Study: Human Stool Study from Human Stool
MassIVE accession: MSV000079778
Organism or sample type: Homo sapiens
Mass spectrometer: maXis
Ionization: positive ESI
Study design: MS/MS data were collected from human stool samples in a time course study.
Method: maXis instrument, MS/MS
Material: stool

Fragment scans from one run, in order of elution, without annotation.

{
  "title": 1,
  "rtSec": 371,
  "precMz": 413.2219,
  "mz_array": [151.1153, 162.0529, 199.1195, 208.0561, 212.0750, 216.9965, 291.1489, 306.1719, 384.1466, 413.2216],
  "intensity_array": [12, 12, 23, 12, 13, 14, 18, 32, 12, 100]
}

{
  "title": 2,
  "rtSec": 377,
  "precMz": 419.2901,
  "mz_array": [121.1000, 123.0566, 124.0381, 159.1168, 269.1071, 301.0787, 314.2137, 331.2088, 417.2299, 419.2915],
  "intensity_array": [12, 100, 10, 15, 8, 11, 7, 9, 7, 35]
}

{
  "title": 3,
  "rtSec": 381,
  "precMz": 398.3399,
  "mz_array": [152.0674, 185.0611, 197.0777, 229.0594, 243.0689, 279.1633, 339.1268, 359.0750, 380.2415, 398.3411],
  "intensity_array": [13, 12, 14, 13, 15, 14, 12, 12, 13, 100]
}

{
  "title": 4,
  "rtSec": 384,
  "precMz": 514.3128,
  "mz_array": [163.0287, 172.0118, 227.0203, 243.0844, 321.2374, 339.2182, 355.2695, 403.2147, 477.1000, 514.3125],
  "intensity_array": [13, 9, 10, 9, 9, 12, 10, 9, 9, 100]
}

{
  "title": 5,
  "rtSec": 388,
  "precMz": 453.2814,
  "mz_array": [131.9825, 177.0561, 209.9442, 228.0396, 314.2007, 352.2522, 393.2545, 406.3061, 451.2589, 453.2817],
  "intensity_array": [20, 16, 16, 13, 17, 13, 16, 13, 15, 100]
}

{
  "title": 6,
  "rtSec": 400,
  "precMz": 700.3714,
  "mz_array": [133.0902, 150.0982, 223.0616, 273.1565, 283.1092, 408.1870, 503.2621, 557.2805, 682.3546, 700.3646],
  "intensity_array": [18, 18, 19, 24, 21, 29, 23, 23, 19, 100]
}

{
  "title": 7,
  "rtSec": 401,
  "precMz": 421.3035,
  "mz_array": [123.0558, 199.1259, 200.1295, 313.2057, 327.2042, 331.2186, 335.1655, 360.2623, 419.2707, 421.3019],
  "intensity_array": [100, 10, 11, 12, 11, 15, 12, 10, 82, 52]
}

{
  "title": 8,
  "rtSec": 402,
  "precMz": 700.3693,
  "mz_array": [155.0701, 283.1074, 284.1167, 287.1068, 408.1924, 409.2039, 450.1948, 451.2207, 454.2068, 700.3674],
  "intensity_array": [15, 23, 17, 20, 24, 16, 16, 15, 19, 100]
}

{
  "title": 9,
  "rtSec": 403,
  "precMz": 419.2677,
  "mz_array": [123.0531, 185.1101, 199.1251, 200.1303, 213.1354, 231.1327, 304.1523, 327.2059, 328.0562, 419.2670],
  "intensity_array": [54, 10, 11, 17, 16, 9, 9, 10, 8, 100]
}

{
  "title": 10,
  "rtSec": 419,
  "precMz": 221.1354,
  "mz_array": [97.9730, 101.9534, 119.0839, 134.0695, 144.0916, 149.0201, 152.0804, 157.9529, 165.0507, 219.1858],
  "intensity_array": [11, 12, 12, 13, 11, 100, 14, 12, 21, 13]
}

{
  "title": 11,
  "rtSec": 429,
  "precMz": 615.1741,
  "mz_array": [102.0687, 124.0818, 133.0866, 146.0928, 147.0950, 166.0854, 221.1378, 556.1584, 613.3328, 615.1732],
  "intensity_array": [26, 14, 27, 26, 14, 17, 13, 15, 13, 100]
}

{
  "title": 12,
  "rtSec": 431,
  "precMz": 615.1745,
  "mz_array": [102.0666, 133.0861, 146.0948, 171.0894, 180.0991, 181.0986, 184.0773, 319.1906, 337.2050, 615.1751],
  "intensity_array": [42, 65, 25, 20, 44, 23, 21, 23, 20, 100]
}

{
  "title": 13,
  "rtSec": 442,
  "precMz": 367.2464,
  "mz_array": [137.0592, 145.0290, 159.0036, 161.0620, 177.0533, 233.8857, 281.0836, 285.1161, 316.1107, 359.2379],
  "intensity_array": [18, 71, 13, 12, 100, 12, 12, 16, 18, 11]
}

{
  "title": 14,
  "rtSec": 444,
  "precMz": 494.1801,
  "mz_array": [107.0473, 121.0631, 133.0658, 135.0315, 136.0387, 152.0303, 153.0428, 265.1220, 281.1146, 398.1372],
  "intensity_array": [11, 12, 20, 92, 12, 12, 100, 11, 17, 11]
}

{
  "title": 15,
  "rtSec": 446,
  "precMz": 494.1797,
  "mz_array": [121.0653, 135.0324, 136.0368, 139.0396, 149.0573, 153.0421, 154.0501, 249.1564, 263.1064, 434.1667],
  "intensity_array": [9, 100, 21, 8, 13, 67, 16, 8, 13, 14]
}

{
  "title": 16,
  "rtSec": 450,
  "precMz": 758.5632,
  "mz_array": [126.0966, 177.0581, 388.3498, 437.1824, 449.2683, 476.3859, 479.4583, 520.4208, 548.3592, 758.5613],
  "intensity_array": [16, 17, 20, 19, 16, 20, 17, 39, 18, 100]
}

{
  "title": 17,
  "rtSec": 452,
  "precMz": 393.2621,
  "mz_array": [105.0697, 119.0873, 161.1331, 201.1635, 215.1788, 255.1726, 309.2538, 327.2690, 355.2604, 393.2576],
  "intensity_array": [46, 62, 43, 56, 42, 41, 54, 48, 100, 56]
}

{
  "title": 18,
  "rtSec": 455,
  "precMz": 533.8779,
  "mz_array": [177.0550, 231.0644, 257.0816, 259.1012, 288.0876, 288.2490, 344.3071, 381.1343, 432.3655, 476.3927],
  "intensity_array": [100, 38, 25, 22, 19, 19, 20, 20, 23, 21]
}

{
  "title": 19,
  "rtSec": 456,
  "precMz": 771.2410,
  "mz_array": [116.9864, 146.0927, 177.0551, 226.0872, 335.1151, 369.1341, 391.1175, 403.1137, 404.1192, 771.2358],
  "intensity_array": [11, 12, 26, 14, 12, 11, 14, 86, 32, 100]
}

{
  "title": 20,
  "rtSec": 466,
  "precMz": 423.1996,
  "mz_array": [123.0432, 136.0904, 144.0743, 151.0374, 222.0821, 235.0755, 241.2226, 301.0893, 313.2003, 423.1964],
  "intensity_array": [10, 8, 9, 9, 10, 8, 8, 12, 11, 100]
}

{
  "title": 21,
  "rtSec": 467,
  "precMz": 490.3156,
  "mz_array": [153.0427, 160.0383, 178.0499, 196.0593, 197.0656, 205.1564, 219.1733, 472.3055, 473.3053, 490.3131],
  "intensity_array": [16, 35, 34, 100, 12, 10, 10, 70, 28, 10]
}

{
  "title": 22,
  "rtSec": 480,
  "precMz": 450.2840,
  "mz_array": [246.1454, 258.1126, 259.1140, 264.1568, 265.1659, 276.1241, 278.1754, 279.1856, 294.1333, 409.1779],
  "intensity_array": [30, 35, 19, 20, 14, 63, 33, 15, 100, 15]
}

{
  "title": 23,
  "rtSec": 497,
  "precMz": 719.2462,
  "mz_array": [145.0286, 147.0435, 177.0543, 231.0654, 257.0820, 285.1065, 333.1180, 351.1231, 437.1895, 438.1926],
  "intensity_array": [28, 28, 100, 31, 20, 20, 12, 13, 96, 24]
}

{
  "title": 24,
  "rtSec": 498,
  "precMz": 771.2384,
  "mz_array": [174.0934, 177.0533, 403.1140, 421.1685, 437.1969, 523.2701, 582.2664, 621.1743, 622.1729, 771.2390],
  "intensity_array": [18, 46, 18, 23, 47, 19, 20, 23, 19, 100]
}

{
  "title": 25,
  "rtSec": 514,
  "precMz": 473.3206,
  "mz_array": [132.0460, 160.0369, 178.0507, 196.0569, 410.3289, 415.2761, 419.2944, 471.3022, 471.3493, 473.3217],
  "intensity_array": [13, 12, 27, 22, 10, 11, 12, 23, 13, 100]
}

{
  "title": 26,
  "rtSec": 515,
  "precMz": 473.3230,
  "mz_array": [149.1306, 160.0384, 196.0579, 201.1598, 231.1754, 286.1143, 340.8595, 415.2811, 471.3044, 473.3229],
  "intensity_array": [13, 17, 51, 19, 13, 13, 16, 18, 16, 100]
}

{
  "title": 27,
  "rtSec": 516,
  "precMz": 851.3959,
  "mz_array": [177.0590, 249.1686, 285.2373, 299.2509, 332.3841, 377.1357, 435.2756, 437.1934, 438.1952, 473.2021],
  "intensity_array": [6, 6, 8, 7, 7, 8, 10, 100, 59, 6]
}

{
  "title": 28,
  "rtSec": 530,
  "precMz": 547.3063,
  "mz_array": [133.1026, 229.1590, 231.1716, 321.2589, 339.2669, 492.3116, 493.3098, 522.2873, 530.2587, 532.3043],
  "intensity_array": [9, 12, 11, 21, 17, 47, 14, 15, 10, 100]
}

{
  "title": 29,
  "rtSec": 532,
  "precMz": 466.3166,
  "mz_array": [140.0668, 148.0390, 166.0512, 175.1492, 178.0532, 325.2716, 330.2408, 331.2428, 348.2513, 349.2578],
  "intensity_array": [8, 8, 7, 11, 13, 11, 55, 19, 100, 21]
}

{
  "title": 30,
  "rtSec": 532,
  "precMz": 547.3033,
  "mz_array": [149.1342, 236.0951, 262.1022, 330.1674, 382.2075, 492.3107, 493.3112, 530.2475, 531.2817, 532.3027],
  "intensity_array": [13, 17, 13, 13, 17, 33, 34, 16, 15, 100]
}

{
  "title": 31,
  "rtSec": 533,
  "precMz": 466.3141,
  "mz_array": [151.0751, 275.1595, 325.2735, 330.2404, 331.2379, 341.8806, 348.2533, 349.2552, 350.2570, 448.3093],
  "intensity_array": [12, 9, 9, 70, 18, 9, 100, 40, 16, 10]
}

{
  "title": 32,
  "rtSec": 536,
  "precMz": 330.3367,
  "mz_array": [123.0262, 125.0609, 137.0590, 215.1099, 243.0846, 284.1642, 311.1958, 312.1533, 312.3287, 330.3329],
  "intensity_array": [13, 13, 21, 21, 14, 19, 13, 25, 17, 100]
}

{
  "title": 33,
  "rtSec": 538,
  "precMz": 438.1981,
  "mz_array": [98.9874, 145.1042, 155.0102, 173.0188, 229.0485, 287.1336, 295.1958, 299.2622, 396.0856, 438.1952],
  "intensity_array": [24, 17, 100, 19, 24, 21, 19, 52, 18, 22]
}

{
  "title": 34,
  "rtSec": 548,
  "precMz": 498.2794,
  "mz_array": [104.1113, 133.1008, 155.0114, 173.0185, 184.0742, 313.2730, 314.2797, 326.2668, 479.2518, 480.2551],
  "intensity_array": [27, 17, 30, 18, 100, 73, 19, 23, 21, 17]
}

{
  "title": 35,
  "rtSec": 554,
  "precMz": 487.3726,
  "mz_array": [165.0908, 177.0509, 178.0467, 196.0589, 259.1787, 291.2202, 320.2688, 416.1004, 472.3068, 487.3752],
  "intensity_array": [18, 28, 20, 21, 21, 18, 22, 19, 31, 100]
}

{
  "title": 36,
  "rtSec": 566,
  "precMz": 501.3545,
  "mz_array": [196.0022, 197.0304, 273.2174, 293.2119, 313.2714, 353.1561, 368.2405, 459.2348, 499.3670, 501.3544],
  "intensity_array": [15, 14, 13, 13, 37, 15, 14, 17, 24, 100]
}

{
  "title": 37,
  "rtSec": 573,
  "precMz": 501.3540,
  "mz_array": [166.0637, 191.0004, 250.0733, 266.0904, 268.2364, 306.1113, 440.0343, 483.3571, 499.3226, 501.3538],
  "intensity_array": [8, 10, 9, 10, 8, 7, 7, 9, 9, 100]
}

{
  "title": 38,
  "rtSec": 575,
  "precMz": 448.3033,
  "mz_array": [132.0467, 135.0322, 160.0394, 178.0480, 196.0601, 241.1883, 331.2404, 348.2472, 430.2987, 448.3050],
  "intensity_array": [12, 11, 50, 47, 100, 10, 10, 23, 15, 28]
}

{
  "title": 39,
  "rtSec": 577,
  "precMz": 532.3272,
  "mz_array": [148.0391, 166.0529, 242.1191, 260.1304, 326.2499, 354.2439, 355.2497, 372.2528, 373.2562, 374.2529],
  "intensity_array": [6, 7, 19, 8, 6, 37, 16, 100, 28, 9]
}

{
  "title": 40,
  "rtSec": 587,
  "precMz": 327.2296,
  "mz_array": [109.1011, 110.1075, 121.1003, 123.1156, 135.1194, 147.1176, 154.0471, 161.1359, 325.2113, 327.2302],
  "intensity_array": [28, 12, 13, 20, 12, 11, 11, 19, 18, 100]
}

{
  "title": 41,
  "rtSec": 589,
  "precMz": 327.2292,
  "mz_array": [97.0692, 123.1143, 135.1157, 149.1319, 203.1132, 205.0624, 206.1084, 267.2636, 325.2066, 327.2287],
  "intensity_array": [10, 10, 15, 21, 10, 10, 11, 11, 11, 100]
}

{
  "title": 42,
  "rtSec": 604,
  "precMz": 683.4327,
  "mz_array": [199.0920, 233.1956, 249.2219, 309.1669, 339.1843, 345.2331, 385.6992, 618.3837, 665.3838, 683.4344],
  "intensity_array": [9, 7, 7, 7, 8, 7, 7, 8, 8, 100]
}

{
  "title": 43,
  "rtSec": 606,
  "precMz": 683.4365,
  "mz_array": [111.0460, 120.0983, 231.0544, 232.9619, 267.1142, 319.2228, 363.1356, 363.2108, 364.2143, 683.4329],
  "intensity_array": [11, 10, 10, 10, 10, 14, 11, 12, 11, 100]
}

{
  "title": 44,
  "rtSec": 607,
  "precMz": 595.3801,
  "mz_array": [245.1901, 301.1400, 317.2096, 319.1737, 319.2231, 320.2303, 321.2429, 327.2265, 510.1485, 595.3802],
  "intensity_array": [5, 23, 25, 5, 46, 7, 7, 7, 5, 100]
}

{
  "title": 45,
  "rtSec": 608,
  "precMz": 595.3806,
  "mz_array": [172.9960, 214.1156, 301.1404, 313.2028, 317.2061, 319.2240, 320.2233, 327.2280, 328.2415, 595.3806],
  "intensity_array": [6, 9, 19, 6, 9, 42, 10, 6, 6, 100]
}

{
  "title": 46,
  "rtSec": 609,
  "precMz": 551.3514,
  "mz_array": [152.9511, 210.9744, 371.2560, 413.2151, 451.1996, 451.2751, 509.2502, 533.3147, 549.3033, 551.3560],
  "intensity_array": [5, 5, 5, 6, 5, 7, 7, 5, 6, 100]
}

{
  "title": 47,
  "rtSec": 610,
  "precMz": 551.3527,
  "mz_array": [261.0381, 297.1595, 341.2750, 481.2965, 494.3166, 509.2662, 510.2440, 525.2850, 526.2751, 551.3546],
  "intensity_array": [9, 8, 9, 11, 10, 10, 9, 8, 8, 100]
}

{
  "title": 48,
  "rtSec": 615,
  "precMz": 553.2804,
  "mz_array": [166.0551, 327.2371, 454.2634, 466.2361, 494.3265, 509.2532, 525.2820, 551.2714, 551.3569, 553.2814],
  "intensity_array": [8, 6, 6, 6, 8, 7, 14, 6, 37, 100]
}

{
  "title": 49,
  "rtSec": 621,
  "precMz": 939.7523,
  "mz_array": [339.2201, 340.2229, 357.2309, 358.2333, 375.2411, 376.2435, 639.4875, 640.4891, 641.4932],
  "intensity_array": [20, 5, 39, 7, 12, 4, 100, 39, 10]
}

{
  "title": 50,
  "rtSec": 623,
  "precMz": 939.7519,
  "mz_array": [339.2199, 340.2228, 357.2312, 358.2342, 375.2410, 639.4865, 640.4894, 641.4896],
  "intensity_array": [19, 6, 44, 7, 17, 100, 41, 9]
}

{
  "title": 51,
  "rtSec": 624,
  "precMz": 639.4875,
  "mz_array": [321.2118, 323.2522, 337.2699, 339.2200, 340.2204, 341.1999, 357.2307, 358.2319, 375.2407, 639.4891],
  "intensity_array": [21, 18, 25, 94, 23, 13, 100, 26, 45, 21]
}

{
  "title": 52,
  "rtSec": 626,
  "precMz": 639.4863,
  "mz_array": [321.2114, 323.2552, 337.2685, 339.2217, 340.2259, 341.2088, 357.2318, 358.2332, 375.2409, 639.4869],
  "intensity_array": [22, 17, 13, 100, 21, 11, 93, 24, 28, 20]
}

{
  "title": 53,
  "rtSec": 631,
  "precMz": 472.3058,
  "mz_array": [134.0615, 155.0092, 160.0397, 178.0489, 196.0592, 220.0567, 238.0724, 339.2213, 357.2303, 472.3047],
  "intensity_array": [18, 11, 42, 39, 100, 20, 13, 16, 14, 35]
}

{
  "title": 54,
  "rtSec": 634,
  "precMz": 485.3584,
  "mz_array": [109.1167, 155.0096, 313.2718, 314.2719, 321.2714, 322.2789, 348.1859, 448.3572, 483.2989, 485.3617],
  "intensity_array": [10, 13, 20, 11, 16, 12, 11, 9, 10, 100]
}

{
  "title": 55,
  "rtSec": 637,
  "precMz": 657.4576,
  "mz_array": [185.0059, 271.0858, 327.2274, 336.1746, 337.1806, 339.1833, 355.1918, 356.1967, 357.1938, 359.2544],
  "intensity_array": [26, 27, 44, 50, 97, 47, 100, 25, 40, 39]
}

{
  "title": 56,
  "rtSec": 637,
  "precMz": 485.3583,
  "mz_array": [97.1103, 146.0660, 164.0358, 187.0756, 250.0869, 313.2677, 321.2816, 322.2768, 339.2232, 485.3580],
  "intensity_array": [18, 16, 21, 20, 19, 42, 31, 35, 16, 100]
}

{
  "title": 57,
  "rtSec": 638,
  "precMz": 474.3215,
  "mz_array": [132.0440, 134.0599, 160.0396, 161.0449, 178.0498, 179.0528, 196.0602, 197.0636],
  "intensity_array": [8, 12, 25, 5, 45, 8, 100, 10]
}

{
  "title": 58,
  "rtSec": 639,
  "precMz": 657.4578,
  "mz_array": [215.0556, 271.0821, 299.1137, 321.2402, 337.1769, 355.1870, 357.1709, 357.1960, 373.1887, 375.1854],
  "intensity_array": [35, 39, 39, 62, 58, 80, 31, 38, 100, 42]
}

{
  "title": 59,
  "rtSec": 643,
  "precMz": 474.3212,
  "mz_array": [132.0460, 134.0597, 135.0321, 153.0426, 160.0389, 161.0407, 178.0501, 179.0538, 196.0605, 197.0631],
  "intensity_array": [5, 11, 3, 7, 40, 6, 58, 7, 100, 10]
}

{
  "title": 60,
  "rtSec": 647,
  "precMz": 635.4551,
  "mz_array": [321.2405, 335.1244, 337.2041, 338.2126, 339.1940, 355.2148, 356.2199, 373.2268, 374.2325, 635.4500],
  "intensity_array": [69, 15, 61, 12, 11, 100, 23, 63, 16, 30]
}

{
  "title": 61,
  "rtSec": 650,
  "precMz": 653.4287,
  "mz_array": [215.0576, 289.0940, 321.2389, 352.1759, 353.1770, 355.1777, 355.2226, 371.1884, 372.1932, 373.1877],
  "intensity_array": [42, 42, 52, 39, 78, 42, 36, 100, 38, 89]
}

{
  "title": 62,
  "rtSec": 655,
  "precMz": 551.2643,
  "mz_array": [321.2326, 355.2063, 424.2541, 451.2463, 495.2709, 523.2675, 524.2723, 533.3149, 534.3085, 551.2642],
  "intensity_array": [14, 11, 14, 14, 11, 33, 22, 18, 11, 100]
}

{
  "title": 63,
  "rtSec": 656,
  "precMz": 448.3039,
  "mz_array": [135.0302, 153.0460, 160.0395, 165.0901, 166.0927, 178.0507, 196.0593, 330.2431, 348.2515, 448.3030],
  "intensity_array": [13, 13, 33, 15, 13, 39, 100, 19, 20, 38]
}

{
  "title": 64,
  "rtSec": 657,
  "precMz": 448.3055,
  "mz_array": [160.0391, 165.0887, 178.0501, 179.0488, 196.0610, 330.2428, 331.2443, 337.2797, 348.2498, 448.3044],
  "intensity_array": [25, 37, 45, 13, 100, 28, 13, 21, 29, 42]
}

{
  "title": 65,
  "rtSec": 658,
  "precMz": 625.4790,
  "mz_array": [321.2374, 322.2426, 325.2073, 327.2285, 328.2310, 329.2408, 540.0071, 622.0290, 623.0276, 623.3771],
  "intensity_array": [48, 18, 7, 100, 29, 7, 6, 19, 14, 7]
}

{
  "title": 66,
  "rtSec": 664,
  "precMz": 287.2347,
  "mz_array": [109.0649, 120.0916, 135.1156, 141.1260, 147.1128, 159.0783, 201.0532, 201.1293, 285.2175, 287.2348],
  "intensity_array": [12, 12, 12, 13, 13, 13, 16, 26, 100, 12]
}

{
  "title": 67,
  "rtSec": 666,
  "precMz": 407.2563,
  "mz_array": [112.9990, 123.0820, 151.0748, 152.0786, 169.0261, 191.1050, 191.1355, 205.1220, 387.2900, 392.2614],
  "intensity_array": [10, 6, 100, 18, 6, 9, 4, 6, 4, 5]
}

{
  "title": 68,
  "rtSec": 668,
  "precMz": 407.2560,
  "mz_array": [113.0006, 123.0800, 151.0753, 152.0785, 169.0262, 184.0729, 191.1086, 192.1109, 205.1198, 264.2693],
  "intensity_array": [12, 6, 100, 14, 16, 10, 9, 12, 12, 8]
}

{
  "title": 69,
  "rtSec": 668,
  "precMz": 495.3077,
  "mz_array": [98.9855, 107.0854, 143.9430, 151.1521, 155.0108, 225.1016, 247.1706, 283.0961, 315.1564, 361.2794],
  "intensity_array": [28, 14, 13, 17, 100, 15, 15, 13, 14, 13]
}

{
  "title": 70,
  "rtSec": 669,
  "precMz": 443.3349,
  "mz_array": [165.0929, 166.0529, 261.1443, 313.2769, 315.2306, 317.1604, 337.2094, 341.1776, 423.2758, 443.3347],
  "intensity_array": [16, 18, 11, 17, 11, 11, 13, 18, 10, 100]
}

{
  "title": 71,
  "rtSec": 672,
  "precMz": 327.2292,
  "mz_array": [116.9754, 127.1184, 139.1541, 158.0770, 193.0465, 267.1583, 302.8918, 303.1812, 325.2119, 327.2298],
  "intensity_array": [12, 11, 11, 12, 23, 15, 12, 12, 26, 100]
}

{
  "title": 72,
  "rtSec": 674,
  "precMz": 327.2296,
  "mz_array": [131.0866, 147.0792, 156.0693, 173.1373, 213.8912, 254.1633, 285.1741, 303.1815, 325.2201, 327.2282],
  "intensity_array": [9, 9, 9, 14, 9, 9, 18, 13, 18, 100]
}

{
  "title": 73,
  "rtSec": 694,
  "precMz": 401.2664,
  "mz_array": [109.1058, 124.0337, 151.0708, 169.0685, 191.9576, 217.0573, 283.2838, 338.9907, 382.2731, 401.2667],
  "intensity_array": [17, 15, 21, 14, 28, 13, 14, 15, 15, 100]
}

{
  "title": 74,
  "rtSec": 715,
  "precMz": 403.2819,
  "mz_array": [121.0674, 148.0395, 163.1423, 166.0433, 191.0002, 207.0112, 208.0507, 269.0866, 337.2061, 403.2826],
  "intensity_array": [17, 17, 17, 20, 21, 24, 17, 18, 18, 100]
}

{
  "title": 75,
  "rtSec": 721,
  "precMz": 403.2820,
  "mz_array": [125.0198, 133.0669, 189.1275, 233.1528, 256.1382, 273.1477, 337.2504, 375.8203, 401.2602, 403.2803],
  "intensity_array": [9, 10, 11, 6, 6, 15, 6, 6, 7, 100]
}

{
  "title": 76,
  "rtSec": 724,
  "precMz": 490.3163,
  "mz_array": [160.0427, 178.0494, 196.0559, 238.0715, 330.2412, 348.2540, 349.2498, 388.2850, 389.2812, 450.2417],
  "intensity_array": [61, 59, 40, 100, 44, 45, 26, 23, 32, 24]
}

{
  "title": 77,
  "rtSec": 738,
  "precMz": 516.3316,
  "mz_array": [132.0447, 134.0592, 160.0398, 161.0446, 178.0502, 196.0594, 238.0705, 239.0740, 356.2548, 374.2763],
  "intensity_array": [12, 41, 100, 11, 49, 18, 53, 14, 7, 9]
}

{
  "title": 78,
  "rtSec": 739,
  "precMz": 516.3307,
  "mz_array": [134.0605, 135.0605, 160.0396, 161.0434, 178.0490, 196.0597, 238.0704, 239.0783, 327.2290, 516.3279],
  "intensity_array": [42, 10, 100, 15, 54, 28, 52, 11, 8, 10]
}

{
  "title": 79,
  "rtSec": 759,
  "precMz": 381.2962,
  "mz_array": [130.9984, 157.0149, 170.9938, 172.9893, 174.9906, 184.9876, 185.0101, 189.0054, 190.9993, 199.0273],
  "intensity_array": [100, 56, 68, 47, 63, 56, 82, 75, 58, 65]
}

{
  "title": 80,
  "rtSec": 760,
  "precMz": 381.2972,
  "mz_array": [153.0215, 167.0352, 170.9942, 172.9919, 174.9905, 184.9858, 185.0099, 187.0045, 189.0061, 199.0256],
  "intensity_array": [38, 41, 71, 42, 56, 50, 100, 58, 91, 50]
}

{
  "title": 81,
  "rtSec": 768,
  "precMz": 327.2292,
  "mz_array": [177.1703, 183.1168, 194.8734, 235.9004, 238.8797, 240.8692, 261.8990, 283.2079, 325.2159, 327.2286],
  "intensity_array": [15, 12, 14, 13, 29, 16, 23, 19, 16, 100]
}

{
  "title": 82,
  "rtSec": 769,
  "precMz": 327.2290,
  "mz_array": [115.9613, 124.1178, 210.8918, 215.8947, 233.9014, 236.8971, 240.8869, 245.8812, 246.8803, 327.2286],
  "intensity_array": [13, 11, 15, 12, 19, 13, 23, 13, 12, 100]
}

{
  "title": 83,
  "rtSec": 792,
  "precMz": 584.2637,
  "mz_array": [211.0904, 227.1188, 271.1095, 286.1308, 287.1336, 297.1210, 299.1385, 300.1427, 301.1494, 584.2618],
  "intensity_array": [4, 6, 5, 26, 5, 4, 100, 23, 6, 5]
}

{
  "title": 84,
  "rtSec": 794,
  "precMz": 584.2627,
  "mz_array": [227.1167, 269.1064, 271.1078, 285.1210, 286.1306, 287.1348, 297.1204, 299.1394, 300.1430, 301.1451],
  "intensity_array": [6, 7, 7, 6, 36, 8, 9, 100, 24, 9]
}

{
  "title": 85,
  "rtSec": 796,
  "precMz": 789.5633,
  "mz_array": [184.0730, 305.2560, 330.1010, 339.2501, 343.2230, 397.2736, 398.2734, 487.2688, 787.5236, 789.5613],
  "intensity_array": [13, 8, 5, 5, 6, 15, 11, 6, 7, 100]
}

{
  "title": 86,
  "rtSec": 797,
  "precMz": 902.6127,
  "mz_array": [321.2637, 330.1721, 339.2661, 357.2815, 492.3110, 493.3137, 494.3143, 850.6032, 866.6017, 884.5975],
  "intensity_array": [7, 6, 25, 6, 100, 32, 6, 6, 6, 8]
}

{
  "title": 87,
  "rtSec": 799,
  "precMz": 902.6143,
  "mz_array": [215.1801, 229.1580, 339.2656, 372.2147, 492.3100, 493.3123, 494.3081, 510.3268, 866.5925, 902.6021],
  "intensity_array": [7, 7, 19, 10, 100, 33, 17, 7, 8, 8]
}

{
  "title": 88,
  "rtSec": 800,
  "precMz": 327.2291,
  "mz_array": [153.0668, 207.1314, 230.8612, 233.9001, 235.8959, 243.8759, 256.2659, 285.2871, 325.2213, 327.2296],
  "intensity_array": [10, 12, 16, 18, 10, 15, 22, 17, 10, 100]
}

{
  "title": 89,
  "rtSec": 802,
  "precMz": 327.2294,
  "mz_array": [123.1166, 126.9730, 192.8735, 217.8870, 235.8943, 244.8854, 256.3198, 285.2820, 325.2127, 327.2281],
  "intensity_array": [13, 17, 21, 9, 12, 9, 9, 10, 14, 100]
}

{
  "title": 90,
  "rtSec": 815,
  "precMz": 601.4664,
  "mz_array": [157.0842, 218.9943, 219.1738, 262.8626, 323.9545, 337.2870, 361.6940, 537.4239, 599.4271, 601.4643],
  "intensity_array": [6, 8, 7, 8, 6, 7, 7, 8, 8, 100]
}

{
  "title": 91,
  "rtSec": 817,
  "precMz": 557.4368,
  "mz_array": [101.0688, 119.0832, 151.0715, 184.8909, 231.0998, 239.1861, 242.2454, 358.3712, 402.3652, 557.4375],
  "intensity_array": [5, 5, 5, 5, 5, 5, 5, 5, 7, 100]
}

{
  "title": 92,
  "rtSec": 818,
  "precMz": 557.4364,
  "mz_array": [117.0551, 209.0870, 254.9944, 275.1725, 373.2443, 551.1503, 555.3829, 555.4332, 555.5289, 557.4366],
  "intensity_array": [4, 4, 4, 4, 4, 4, 10, 5, 4, 100]
}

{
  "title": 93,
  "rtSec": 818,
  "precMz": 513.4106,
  "mz_array": [149.1379, 217.1889, 283.2738, 327.2218, 343.2196, 345.2110, 409.7875, 511.3463, 511.3895, 513.4112],
  "intensity_array": [4, 3, 3, 4, 3, 3, 3, 5, 6, 100]
}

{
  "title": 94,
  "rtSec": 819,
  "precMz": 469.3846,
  "mz_array": [162.9081, 165.0936, 172.1240, 174.9862, 187.0051, 301.1512, 327.2435, 328.0638, 437.2239, 469.3847],
  "intensity_array": [3, 4, 3, 3, 3, 3, 3, 3, 4, 100]
}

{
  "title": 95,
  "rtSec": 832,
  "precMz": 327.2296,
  "mz_array": [116.1108, 149.0335, 215.8855, 217.8907, 220.8732, 238.8748, 256.8898, 262.9077, 325.2130, 327.2284],
  "intensity_array": [10, 8, 12, 15, 10, 14, 9, 9, 14, 100]
}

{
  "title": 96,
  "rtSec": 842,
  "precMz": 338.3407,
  "mz_array": [93.8571, 111.0845, 169.1019, 213.1158, 245.1125, 257.1892, 282.2874, 286.2387, 299.2054, 338.3407],
  "intensity_array": [8, 11, 10, 11, 10, 9, 8, 10, 8, 100]
}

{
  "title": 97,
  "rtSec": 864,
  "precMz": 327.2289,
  "mz_array": [100.9596, 192.8735, 216.8919, 217.8858, 220.8690, 233.8993, 234.8956, 235.8964, 238.8832, 327.2296],
  "intensity_array": [16, 15, 23, 21, 16, 30, 17, 24, 21, 100]
}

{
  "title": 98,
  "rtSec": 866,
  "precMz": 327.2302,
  "mz_array": [192.8713, 217.8814, 220.8743, 230.8912, 232.8665, 235.8977, 238.8729, 243.8839, 261.8862, 327.2286],
  "intensity_array": [13, 14, 27, 14, 14, 16, 14, 18, 14, 100]
}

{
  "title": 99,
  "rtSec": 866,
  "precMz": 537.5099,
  "mz_array": [229.1308, 288.2398, 336.7960, 340.2861, 363.8107, 375.2080, 375.2927, 449.2132, 535.3232, 537.5139],
  "intensity_array": [12, 11, 18, 18, 19, 11, 11, 10, 18, 100]
}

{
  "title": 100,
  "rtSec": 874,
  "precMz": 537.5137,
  "mz_array": [174.1172, 187.1284, 355.3083, 369.3183, 371.1574, 381.7865, 408.2845, 449.2180, 535.3249, 537.5139],
  "intensity_array": [17, 15, 33, 20, 14, 15, 16, 14, 69, 100]
}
